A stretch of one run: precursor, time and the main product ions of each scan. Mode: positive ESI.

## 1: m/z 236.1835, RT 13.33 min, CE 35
strong (>30%): 86.0699 87.1079 166.1877
weak (<5%): 106.0929 180.0271 194.9573 218.2247 221.1187

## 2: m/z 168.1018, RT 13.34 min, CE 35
strong (>30%): 151.0767

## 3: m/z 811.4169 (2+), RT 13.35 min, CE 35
strong (>30%): 736.6078
medium (5-30%): 666.1275 679.8376 680.4936 722.7097 737.4696 788.1604 788.9981 793.2062 801.6819 1065.5690 1164.5730 1165.5874 1221.5833

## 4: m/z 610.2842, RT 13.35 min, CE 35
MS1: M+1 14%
strong (>30%): 397.2186 448.2044
medium (5-30%): 195.0853 236.2068 365.2712 366.2834 368.2062 398.2305 436.2099 449.3314 577.2330 578.3516
weak (<5%): 437.2585 592.2731

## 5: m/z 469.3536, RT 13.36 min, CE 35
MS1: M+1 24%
strong (>30%): 314.8207 451.1344
medium (5-30%): 307.0807 340.3294 346.9947 351.0066 353.2284 363.0483 380.9083 423.9823 450.5064 453.1672 457.5241 460.1462

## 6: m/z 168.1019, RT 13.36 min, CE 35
strong (>30%): 151.0634

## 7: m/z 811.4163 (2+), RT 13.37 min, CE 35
strong (>30%): 680.1240 736.3705 737.0839
medium (5-30%): 665.8566 666.6185 681.0281 722.5500 788.1475 793.1082 801.7556 1065.5181 1164.5521 1165.5879 1221.5776

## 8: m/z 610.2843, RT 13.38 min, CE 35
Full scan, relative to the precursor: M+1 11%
strong (>30%): 397.2177 448.1717
medium (5-30%): 195.1794 236.1314 365.2276 368.1694 398.2797 436.1987 449.3092 577.2766 578.2382
weak (<5%): 366.1967 369.2853 437.3043

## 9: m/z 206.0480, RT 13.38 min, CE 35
strong (>30%): 160.0388
weak (<5%): 188.0163

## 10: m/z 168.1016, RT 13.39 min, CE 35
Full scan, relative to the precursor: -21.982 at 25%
strong (>30%): 151.0386

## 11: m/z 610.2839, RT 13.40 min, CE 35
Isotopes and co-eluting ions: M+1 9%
strong (>30%): 397.2323 398.2096 448.1639 449.2604
medium (5-30%): 195.1242 236.1632 365.2130 368.2119 436.1614 577.2808 578.3120
weak (<5%): 366.1590 369.2864 437.1947

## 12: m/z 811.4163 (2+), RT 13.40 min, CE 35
strong (>30%): 680.0477 736.5992
medium (5-30%): 665.9848 680.9894 722.6036 723.4280 727.8779 737.5414 788.0918 793.2598 1065.5458 1164.5579 1165.5679 1221.6167

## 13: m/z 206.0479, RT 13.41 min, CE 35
strong (>30%): 160.0086
weak (<5%): 188.1043

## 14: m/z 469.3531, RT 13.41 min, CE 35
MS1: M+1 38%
strong (>30%): 450.9101
medium (5-30%): 307.0317 315.0299 352.9708 379.1692 381.0517 422.8667 451.9669
weak (<5%): 260.0418 331.0707 351.0417 363.0428 389.0695 405.2388

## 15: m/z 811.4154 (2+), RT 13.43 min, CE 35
strong (>30%): 680.1262 736.6266
medium (5-30%): 666.0618 681.0883 722.7216 737.4982 788.1955 793.2951 1065.4279 1066.4968 1164.5552 1165.5594 1221.6133
weak (<5%): 727.7993

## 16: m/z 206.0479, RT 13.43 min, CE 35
strong (>30%): 160.0106
weak (<5%): 187.8919

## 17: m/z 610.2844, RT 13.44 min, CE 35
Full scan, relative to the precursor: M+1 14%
strong (>30%): 397.2648 448.1689
medium (5-30%): 195.0805 236.1884 365.2307 366.2410 368.1186 398.2856 436.0854 437.1320 449.1750 577.2540 578.3434
weak (<5%): 592.3265

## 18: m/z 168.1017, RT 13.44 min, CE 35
strong (>30%): 151.0528

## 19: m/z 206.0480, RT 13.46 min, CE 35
strong (>30%): 160.0383
weak (<5%): 187.8796

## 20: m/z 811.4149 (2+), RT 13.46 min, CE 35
strong (>30%): 680.5266 736.5766
medium (5-30%): 666.0356 679.7907 722.6459 727.7914 737.5059 788.1649 793.2850 801.7315 1065.4564 1164.5544 1165.5303 1221.6276

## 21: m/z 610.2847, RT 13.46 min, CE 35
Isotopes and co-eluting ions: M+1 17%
strong (>30%): 397.2592 448.1757
medium (5-30%): 195.1721 236.1006 365.2398 368.1588 398.3236 436.1151 449.2181 577.2642 578.2346
weak (<5%): 366.2062 437.1104 592.2903

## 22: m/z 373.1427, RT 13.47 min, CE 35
strong (>30%): 151.1389 168.0776 357.0060
medium (5-30%): 160.1282 193.0665 206.1550 211.2073 314.3539 327.3002 328.9424 331.9672 355.1107
weak (<5%): 284.8496 334.2165

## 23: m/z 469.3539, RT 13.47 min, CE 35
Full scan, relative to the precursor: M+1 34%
strong (>30%): 450.9981
medium (5-30%): 307.1733 314.8898 319.0752 363.0935 381.1112 391.0796 406.9911 433.0446 452.0650
weak (<5%): 367.2896 378.9074 404.8104 409.0990

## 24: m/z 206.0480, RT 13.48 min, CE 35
strong (>30%): 160.0121
weak (<5%): 187.5070 188.1187

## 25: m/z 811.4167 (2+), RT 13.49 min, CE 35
strong (>30%): 736.6264
medium (5-30%): 665.9583 679.8278 680.4291 681.0389 722.6837 737.5710 788.1697 789.1067 793.2197 801.8588 1065.4983 1164.5736 1165.5721

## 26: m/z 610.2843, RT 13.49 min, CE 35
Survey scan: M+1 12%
strong (>30%): 397.2317 448.2003
medium (5-30%): 195.1011 236.1860 365.2153 368.1339 398.2132 436.1730 449.3323 577.2476 578.2589
weak (<5%): 366.2437 437.2501 592.2800

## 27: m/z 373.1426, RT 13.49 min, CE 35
strong (>30%): 151.0860 168.1121 206.1350
medium (5-30%): 193.1057 211.2150 328.9999 355.2957 356.9620
weak (<5%): 119.0524 136.1770 160.1356 188.1871 302.1752 365.1078

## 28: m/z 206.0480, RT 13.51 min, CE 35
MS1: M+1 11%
strong (>30%): 160.0550
weak (<5%): 187.8585

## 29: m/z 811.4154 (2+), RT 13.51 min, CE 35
strong (>30%): 680.1070 736.5937
medium (5-30%): 666.0100 681.0214 722.6826 737.4936 788.1483 789.1047 793.1634 1065.4562 1164.5447 1165.5326 1221.4940
weak (<5%): 666.9599

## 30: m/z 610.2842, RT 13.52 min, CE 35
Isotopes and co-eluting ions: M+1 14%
strong (>30%): 397.2369 448.2082
medium (5-30%): 195.1138 236.1484 365.1942 368.2122 398.2875 436.1241 449.2011 577.2578 578.2285
weak (<5%): 366.2315 434.2958 591.3669

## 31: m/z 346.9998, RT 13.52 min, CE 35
strong (>30%): 215.0259 329.1240
medium (5-30%): 169.1237 184.2082 185.1721 230.1714 258.8988 275.0996 301.0518 302.1277 303.1680 330.0134 331.1106
weak (<5%): 147.1555

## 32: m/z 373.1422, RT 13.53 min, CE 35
strong (>30%): 151.1260 168.0724 206.0113
medium (5-30%): 328.8839 355.0938 357.0671
weak (<5%): 119.1002 210.9788 256.2216 327.1573 330.0709 342.6967 360.2175 364.1922

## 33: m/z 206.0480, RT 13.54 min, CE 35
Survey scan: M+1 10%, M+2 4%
strong (>30%): 160.0359
weak (<5%): 187.9322

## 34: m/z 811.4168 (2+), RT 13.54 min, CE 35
strong (>30%): 680.0728 736.6121
medium (5-30%): 666.0734 680.9675 722.6254 737.5511 787.8616 788.5696 793.1001 801.8006 1065.4948 1164.5519 1165.5425 1221.5742

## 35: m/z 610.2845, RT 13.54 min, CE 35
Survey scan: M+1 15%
strong (>30%): 397.2112 448.2520
medium (5-30%): 195.0821 236.1646 365.1951 368.1621 398.2484 436.1735 449.3397 577.2386 578.3305
weak (<5%): 174.1263 224.1202 437.2162

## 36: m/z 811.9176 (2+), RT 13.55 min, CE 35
strong (>30%): 680.2601 736.8586 737.5738
medium (5-30%): 666.6235 680.9056 723.0601 728.1675 788.5863 793.6122 802.1345 1164.4888 1165.5277 1166.5332 1222.5405

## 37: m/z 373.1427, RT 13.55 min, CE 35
strong (>30%): 151.1109 168.1335 357.0921
medium (5-30%): 164.0786 206.0576 287.1402 311.9749 326.8473 327.7637 328.6837 337.0635 355.0999 356.0044 358.0838

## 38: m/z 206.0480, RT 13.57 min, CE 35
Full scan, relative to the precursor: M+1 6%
strong (>30%): 160.0451
weak (<5%): 187.8178

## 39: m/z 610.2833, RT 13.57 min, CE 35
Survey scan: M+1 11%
strong (>30%): 397.2855 448.1802
medium (5-30%): 195.1108 236.1691 365.2357 366.3522 368.2489 398.2845 436.1011 449.2020 577.2760 578.3694
weak (<5%): 224.1094 592.2279

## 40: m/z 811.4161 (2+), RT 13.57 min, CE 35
strong (>30%): 680.1133 736.5814
medium (5-30%): 665.7907 666.5091 681.0774 722.3568 723.1019 737.4206 788.1631 793.1891 1065.3923 1164.4985 1165.4945 1221.5315

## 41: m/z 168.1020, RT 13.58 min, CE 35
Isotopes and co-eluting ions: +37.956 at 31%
strong (>30%): 151.0703

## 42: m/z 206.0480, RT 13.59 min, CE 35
strong (>30%): 160.0453
weak (<5%): 187.9882

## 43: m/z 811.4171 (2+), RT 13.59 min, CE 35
strong (>30%): 680.1080 736.5836
medium (5-30%): 666.0612 680.9965 722.6824 737.5780 788.1126 789.1750 793.5707 1065.4409 1164.5330 1165.5265 1221.5671
weak (<5%): 801.7020

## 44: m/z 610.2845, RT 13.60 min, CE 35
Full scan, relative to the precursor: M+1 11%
strong (>30%): 397.2720 448.1567
medium (5-30%): 195.0720 236.1236 365.2354 368.1571 398.2905 436.2767 449.2936 577.2888 578.2303
weak (<5%): 366.2749 434.2459 592.2465

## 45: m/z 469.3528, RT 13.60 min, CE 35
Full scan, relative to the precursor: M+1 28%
strong (>30%): 451.0134
medium (5-30%): 307.1278 315.0817 318.9284 320.9474 362.9742 365.0880 366.8995 380.9994 406.9903 423.0911 433.0334 452.0501
weak (<5%): 302.8127

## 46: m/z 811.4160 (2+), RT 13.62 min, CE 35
strong (>30%): 680.1097 736.3013 737.0393
medium (5-30%): 665.7940 666.5097 681.1066 722.4315 723.0761 727.6868 788.1544 793.1281 801.8033 1164.5758 1165.5505

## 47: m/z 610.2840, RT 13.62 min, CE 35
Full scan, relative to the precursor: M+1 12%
strong (>30%): 397.2390 448.1949
medium (5-30%): 195.0806 236.1571 365.2834 368.1603 398.2318 436.1826 449.2128 577.2792 578.3698
weak (<5%): 366.2332 434.1773 592.2426

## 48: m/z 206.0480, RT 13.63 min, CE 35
strong (>30%): 160.0456
weak (<5%): 188.0825

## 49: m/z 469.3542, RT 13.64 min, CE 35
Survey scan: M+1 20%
strong (>30%): 450.9934
medium (5-30%): 306.9835 318.9750 335.0606 349.0818 363.0977 380.9735 406.9183 409.0330 432.9784 452.0237
weak (<5%): 314.9894 367.0175 390.9103

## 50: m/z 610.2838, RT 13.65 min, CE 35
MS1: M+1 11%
strong (>30%): 397.2221 448.2007
medium (5-30%): 195.1657 236.2149 365.2704 368.3077 398.2036 436.2437 449.2244 577.2689 578.2760
weak (<5%): 366.2385 369.3083 437.2744

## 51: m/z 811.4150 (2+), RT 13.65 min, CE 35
strong (>30%): 680.0916 736.6027
medium (5-30%): 666.0795 681.0002 722.3297 723.1179 737.5322 788.0588 793.3107 801.8352 1065.4849 1164.5627 1165.6562 1221.5256

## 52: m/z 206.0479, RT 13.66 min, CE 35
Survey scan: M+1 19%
strong (>30%): 160.0186
weak (<5%): 188.0191

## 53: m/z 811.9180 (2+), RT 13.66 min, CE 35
strong (>30%): 680.3139 736.7919 737.5394
medium (5-30%): 666.3860 681.0657 722.7608 788.4990 793.7248 802.1899 1066.5105 1164.5842 1165.5377 1166.5420 1222.5833

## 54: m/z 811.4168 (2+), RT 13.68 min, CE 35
strong (>30%): 736.5794
medium (5-30%): 666.1118 679.8237 680.5113 722.5830 737.4887 788.1187 793.2917 801.5447 1065.5798 1164.5293 1165.5830 1221.5720
weak (<5%): 727.6697

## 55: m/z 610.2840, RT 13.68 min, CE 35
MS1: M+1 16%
strong (>30%): 397.2600 448.1134
medium (5-30%): 195.0765 236.1870 365.3276 368.2070 398.2310 436.1805 449.1841 577.2678 578.3220
weak (<5%): 366.2418 437.1790 592.2343

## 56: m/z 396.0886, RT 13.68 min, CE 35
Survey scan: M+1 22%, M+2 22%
strong (>30%): 306.0822
medium (5-30%): 177.1038 266.9888
weak (<5%): 160.1101 209.0122 231.1084 338.0492 355.0796

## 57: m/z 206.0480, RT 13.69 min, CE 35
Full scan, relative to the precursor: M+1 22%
strong (>30%): 160.0916
weak (<5%): 187.8651

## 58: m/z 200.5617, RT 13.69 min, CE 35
strong (>30%): 156.1054 158.9592
medium (5-30%): 154.1788 172.0595 182.0052 183.0641
weak (<5%): 102.0741 112.0208 128.1371 144.1535 157.1105 173.0047 177.0381 184.0025

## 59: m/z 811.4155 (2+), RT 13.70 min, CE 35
strong (>30%): 680.0554 736.5718
medium (5-30%): 665.7380 666.5330 681.0332 722.6639 727.6825 737.4923 788.0679 793.1724 1065.4355 1164.4958 1165.5217 1221.5835

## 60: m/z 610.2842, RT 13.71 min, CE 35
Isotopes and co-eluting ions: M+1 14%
strong (>30%): 397.2988 448.1867
medium (5-30%): 195.0880 236.2195 365.2811 368.1559 398.3480 436.1069 449.1819 577.3072 578.3531
weak (<5%): 366.3151 434.2219 592.1940

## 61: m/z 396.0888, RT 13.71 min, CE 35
strong (>30%): 306.0330
medium (5-30%): 177.0324 267.0925
weak (<5%): 160.0387 209.0286 338.0508 348.0406 355.1341 387.4000

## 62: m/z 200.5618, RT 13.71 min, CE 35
strong (>30%): 156.0975 158.9084
medium (5-30%): 154.1378 172.1097 182.1245 183.1840
weak (<5%): 88.0384 137.0686 144.1334 148.9070 155.1409 157.9893 177.1927 191.0497

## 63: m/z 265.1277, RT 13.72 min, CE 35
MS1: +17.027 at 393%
strong (>30%): 235.1037 249.0090
medium (5-30%): 191.0426 208.9382 214.0947 219.1090 221.0156 237.0240 247.0135 250.0318 250.9328 256.2856
weak (<5%): 205.0576 248.0782

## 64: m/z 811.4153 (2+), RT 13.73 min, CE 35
strong (>30%): 680.0713 736.5987
medium (5-30%): 666.5070 681.0142 722.3517 723.1290 737.4772 788.0882 793.2909 801.7622 1065.4325 1164.5354 1165.5165 1221.5237

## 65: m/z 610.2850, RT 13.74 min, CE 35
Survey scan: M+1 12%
strong (>30%): 397.2196 448.1993
medium (5-30%): 195.0981 236.2413 365.1965 366.1639 368.3148 398.2175 436.1774 449.2101 577.2990 578.2783
weak (<5%): 437.1675 592.2462

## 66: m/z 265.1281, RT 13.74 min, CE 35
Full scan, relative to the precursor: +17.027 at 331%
strong (>30%): 249.0153
medium (5-30%): 135.9994 162.9562 191.0799 205.1514 213.9941 219.0233 221.0614 229.1974 235.0818 247.0007 248.1425 250.1535
weak (<5%): 147.1141

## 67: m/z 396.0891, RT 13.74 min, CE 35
strong (>30%): 306.0786
medium (5-30%): 177.0200 267.0284
weak (<5%): 160.0363 208.9981 231.0992 337.9853 348.1074 350.0927 355.1170

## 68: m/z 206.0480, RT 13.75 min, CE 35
strong (>30%): 160.0708
weak (<5%): 187.8590

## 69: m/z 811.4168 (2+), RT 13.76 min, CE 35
strong (>30%): 736.6035
medium (5-30%): 666.5808 679.8663 680.6169 722.5929 737.5496 787.8996 788.6031 793.1962 801.8155 1065.4965 1164.5762 1165.5848 1221.5533

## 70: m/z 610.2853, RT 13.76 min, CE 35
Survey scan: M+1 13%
strong (>30%): 397.2256 448.2165
medium (5-30%): 195.0749 236.2352 365.2275 368.1794 398.2454 436.2177 449.2101 577.2449 578.3397
weak (<5%): 366.2493 434.1687 592.3326

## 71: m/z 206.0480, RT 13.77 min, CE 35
strong (>30%): 160.0132
weak (<5%): 187.9622

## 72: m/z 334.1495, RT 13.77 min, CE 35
strong (>30%): 137.1544 250.7948 280.9826 287.9343 316.2132
medium (5-30%): 201.1431 231.8290 249.9282 256.1050 269.7195 279.9924 289.0263 292.6940 298.8317

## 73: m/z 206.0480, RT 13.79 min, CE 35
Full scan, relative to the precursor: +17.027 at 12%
strong (>30%): 160.0425
weak (<5%): 187.9284

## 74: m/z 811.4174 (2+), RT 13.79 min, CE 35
strong (>30%): 736.5796
medium (5-30%): 665.8149 666.5734 679.8278 680.5131 722.5665 737.4614 788.1216 793.2151 1065.5231 1164.5360 1165.5312 1221.5986 1222.5930

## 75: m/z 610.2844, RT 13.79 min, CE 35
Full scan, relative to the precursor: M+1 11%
strong (>30%): 397.2865 448.2209
medium (5-30%): 195.1560 236.1064 365.2219 368.1596 398.2428 436.0860 449.2294 577.2366 578.2111
weak (<5%): 366.1744 434.1972 592.3251

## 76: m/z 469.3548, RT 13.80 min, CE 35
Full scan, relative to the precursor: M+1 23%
strong (>30%): 381.0365 450.9814
medium (5-30%): 307.1231 314.9594 362.9777 367.0833 432.9374 452.1112
weak (<5%): 216.1557 319.0289 353.4066 387.7294 409.0412 457.7559

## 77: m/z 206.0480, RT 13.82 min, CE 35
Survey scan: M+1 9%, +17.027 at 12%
strong (>30%): 160.0816
weak (<5%): 187.7797

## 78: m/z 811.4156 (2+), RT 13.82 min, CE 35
strong (>30%): 680.0623 736.5908
medium (5-30%): 666.0544 681.0945 722.6548 737.5173 787.8666 788.5246 793.2198 801.7382 1065.5071 1164.5129 1165.5822 1221.6272

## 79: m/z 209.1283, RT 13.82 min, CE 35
strong (>30%): 163.1589 191.0070 192.9953
medium (5-30%): 153.1593 160.9609 162.0862 192.0968
weak (<5%): 135.1135 143.1154 149.0067 181.0362 188.1585 194.2453 195.1541

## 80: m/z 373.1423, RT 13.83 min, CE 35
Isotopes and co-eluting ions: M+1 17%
strong (>30%): 151.0750 168.1331
medium (5-30%): 206.0585 355.0582 357.0535
weak (<5%): 119.0858 160.0810 210.9409 284.8494 309.2163 316.3531 322.7604 327.0916 356.2575

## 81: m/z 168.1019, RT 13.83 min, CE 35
strong (>30%): 151.0676

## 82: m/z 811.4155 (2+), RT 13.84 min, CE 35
strong (>30%): 680.0650 736.3278 737.0672 788.1047
medium (5-30%): 666.1349 681.0157 722.6313 793.2447 801.7003 1065.4701 1164.5359 1165.5441 1221.5466 1222.6907

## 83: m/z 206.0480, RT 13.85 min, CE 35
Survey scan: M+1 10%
strong (>30%): 160.0059
weak (<5%): 187.6207 188.2247

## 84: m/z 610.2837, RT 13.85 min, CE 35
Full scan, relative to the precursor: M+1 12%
strong (>30%): 397.2278 448.2248
medium (5-30%): 195.0593 365.2363 368.2227 398.1993 436.2277 449.3138 577.2668 578.3115
weak (<5%): 174.1627 236.2233 366.2075 437.2052

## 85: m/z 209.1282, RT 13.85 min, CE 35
strong (>30%): 163.1667 191.0350 193.0067
medium (5-30%): 162.1151 200.0298
weak (<5%): 139.1582 153.1977 161.0701 165.1576 167.0929 168.0246 181.1568 188.0290 195.0372

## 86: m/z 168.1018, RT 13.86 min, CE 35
strong (>30%): 151.0550

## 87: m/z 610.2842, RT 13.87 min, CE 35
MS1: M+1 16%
strong (>30%): 397.2789 398.2842 448.1895
medium (5-30%): 195.1223 236.2208 365.2425 366.2805 368.1912 436.0977 449.1655 577.3528 578.2969
weak (<5%): 174.1104 592.1693

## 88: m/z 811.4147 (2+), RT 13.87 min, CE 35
strong (>30%): 680.1086 736.5775
medium (5-30%): 666.1161 680.9781 722.6473 727.6993 737.4864 788.0775 793.5633 801.7086 1065.3618 1066.5072 1164.5164 1165.5745

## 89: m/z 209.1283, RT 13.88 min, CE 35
strong (>30%): 163.0843 191.0105 193.0256
medium (5-30%): 153.0550 180.9785 192.2270 200.1312
weak (<5%): 144.9798 162.1264 164.1443 165.0273 166.8708 168.0749 188.1510

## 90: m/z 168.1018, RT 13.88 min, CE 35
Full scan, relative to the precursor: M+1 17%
strong (>30%): 151.0460

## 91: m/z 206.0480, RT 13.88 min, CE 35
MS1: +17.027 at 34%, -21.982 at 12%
strong (>30%): 160.0136
weak (<5%): 187.9821

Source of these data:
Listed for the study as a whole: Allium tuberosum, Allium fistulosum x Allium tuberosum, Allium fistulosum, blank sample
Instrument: LTQ-FT (Thermo Fisher Scientific)
This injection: tissue: leaf; cultivar: Nakamidori; organism: Allium fistulosum x Allium tuberosum
Data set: Comaparaive metabolite analysis of three Allium species
